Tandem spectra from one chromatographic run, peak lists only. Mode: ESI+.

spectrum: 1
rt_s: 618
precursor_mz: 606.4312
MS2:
153.0978 = 44.4
191.1285 = 42.9
231.1842 = 54.2
251.8618 = 48.1
260.1628 = 49.6
261.1761 = 43.6
276.1534 = 79.7
309.1357 = 66.2
319.2585 = 56.4
322.1618 = 99.3
323.1739 = 72.2
335.1577 = 59.4
365.2148 = 53.4
409.2828 = 45.9
434.2807 = 64.7
547.3983 = 45.9
603.4034 = 100.0
604.4095 = 90.3
//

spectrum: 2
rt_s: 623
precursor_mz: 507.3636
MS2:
133.0940 = 12.7
137.1256 = 12.0
184.8943 = 11.4
202.9948 = 10.8
213.0833 = 10.8
225.0447 = 11.0
242.2794 = 12.0
343.1196 = 12.0
359.1544 = 11.4
384.4093 = 11.8
393.2207 = 16.0
395.2404 = 30.0
396.2431 = 14.8
415.3980 = 11.0
449.2043 = 11.8
471.3553 = 12.5
505.3321 = 20.0
507.3690 = 100.0
//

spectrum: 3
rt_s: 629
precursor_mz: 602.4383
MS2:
208.0683 = 1.9
225.0789 = 4.6
334.9722 = 1.8
360.1006 = 1.8
376.1683 = 1.9
377.1914 = 2.3
378.1873 = 3.1
433.2575 = 3.2
444.3021 = 2.3
488.2974 = 10.7
489.3007 = 5.3
490.3129 = 21.4
491.3156 = 5.0
544.3623 = 2.0
545.3792 = 1.9
574.1212 = 1.9
600.4199 = 29.9
602.4379 = 100.0
//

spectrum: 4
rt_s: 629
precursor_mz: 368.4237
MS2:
80.9590 = 12.7
119.0914 = 11.2
121.1063 = 16.8
132.9931 = 8.3
144.1545 = 12.0
166.1644 = 23.4
183.1480 = 9.8
183.1884 = 14.1
194.1273 = 12.7
284.2982 = 16.4
285.2990 = 13.3
286.3004 = 10.6
313.1305 = 11.8
324.3262 = 27.8
325.1239 = 9.3
325.3300 = 8.3
331.9955 = 8.7
368.4235 = 100.0
//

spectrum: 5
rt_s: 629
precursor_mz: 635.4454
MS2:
210.1310 = 13.2
228.2017 = 9.8
242.2794 = 14.4
282.3152 = 11.9
310.3112 = 9.6
337.0856 = 9.8
447.3399 = 9.4
521.3041 = 31.8
522.3134 = 15.9
523.3195 = 15.2
525.3248 = 10.6
526.2786 = 9.6
546.1540 = 10.8
632.4061 = 10.6
632.9904 = 9.4
633.3574 = 11.1
633.4279 = 47.9
635.4466 = 100.0
//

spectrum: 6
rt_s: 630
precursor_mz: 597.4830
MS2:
124.0928 = 36.9
150.0925 = 19.3
190.1247 = 28.1
225.0770 = 34.8
236.1282 = 22.0
238.1081 = 29.0
263.9373 = 17.1
264.1229 = 100.0
265.1206 = 20.2
282.1299 = 20.7
310.3239 = 17.7
311.3283 = 17.5
327.3360 = 15.3
376.1683 = 21.8
488.2985 = 57.5
490.3169 = 28.5
573.8831 = 16.9
595.3850 = 24.3
//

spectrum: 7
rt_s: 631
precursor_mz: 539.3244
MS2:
101.0315 = 16.4
141.0969 = 16.4
248.0997 = 16.6
256.2647 = 32.8
279.2074 = 16.9
282.2804 = 38.2
283.2764 = 21.1
290.9911 = 18.1
311.2944 = 18.5
371.1654 = 27.8
398.7901 = 16.6
441.2126 = 35.2
497.2802 = 82.9
498.2816 = 29.4
499.2715 = 100.0
500.2719 = 36.4
537.2454 = 17.1
539.3255 = 36.4
//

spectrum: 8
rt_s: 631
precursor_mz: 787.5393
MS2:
124.0927 = 26.6
166.1310 = 18.5
184.0829 = 19.0
203.1292 = 23.3
233.1845 = 24.9
277.1585 = 19.3
344.7711 = 19.9
354.2885 = 16.5
380.8202 = 18.5
394.1986 = 16.5
421.2279 = 24.4
421.3259 = 16.5
427.2425 = 16.5
717.3967 = 17.9
727.5126 = 28.6
728.5048 = 27.7
784.5510 = 17.1
787.5398 = 100.0
//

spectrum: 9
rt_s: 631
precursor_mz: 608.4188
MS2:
48.9515 = 20.5
123.1270 = 24.0
149.0650 = 23.1
223.0668 = 26.1
239.0527 = 29.7
242.8427 = 20.5
313.2066 = 18.7
493.2786 = 21.7
494.2754 = 28.2
495.2923 = 24.3
495.3683 = 22.0
496.2977 = 23.1
548.3998 = 22.9
604.4488 = 20.5
605.4008 = 49.5
605.5059 = 30.6
606.4043 = 54.0
608.4161 = 100.0
//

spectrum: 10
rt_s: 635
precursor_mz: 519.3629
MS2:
106.0774 = 9.0
121.1080 = 8.2
129.0724 = 7.8
184.0802 = 12.9
251.0697 = 11.1
254.1786 = 8.3
279.1468 = 8.8
290.1702 = 9.0
295.1116 = 12.7
390.0210 = 9.0
407.2376 = 38.0
408.2408 = 13.6
432.8764 = 8.1
450.9993 = 7.9
461.3586 = 9.2
517.3656 = 10.0
517.4373 = 8.8
519.3619 = 100.0
//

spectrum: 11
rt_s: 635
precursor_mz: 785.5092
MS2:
87.0494 = 33.6
165.1226 = 21.9
171.0971 = 23.7
184.0712 = 23.0
200.1209 = 50.2
203.1319 = 61.8
229.1417 = 22.3
233.0276 = 22.6
257.8329 = 30.7
258.1618 = 25.1
261.1708 = 36.7
287.1861 = 36.7
319.2040 = 23.0
491.3958 = 21.9
571.2078 = 21.6
589.4040 = 22.6
661.4379 = 22.3
785.5056 = 100.0
//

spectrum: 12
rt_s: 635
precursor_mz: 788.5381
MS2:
87.0531 = 46.1
124.0972 = 59.1
177.0151 = 31.8
188.9111 = 23.9
258.1586 = 27.0
401.1065 = 27.8
418.9654 = 33.1
472.2545 = 24.3
483.3868 = 24.8
517.3900 = 25.7
612.4275 = 25.2
706.5317 = 26.1
728.5397 = 31.3
785.5013 = 90.5
786.0157 = 76.1
786.5119 = 82.6
787.0198 = 43.0
788.5363 = 100.0
//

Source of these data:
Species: Mus musculus
Acquired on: maXis
Sample: genotype: germ free; extract: methanol-water (7:3); method: C18 reverse phase, ESI positive, maXis impact HD; material: duodenum tissue
Dataset: GF vs. SPF Mouse Duodenum
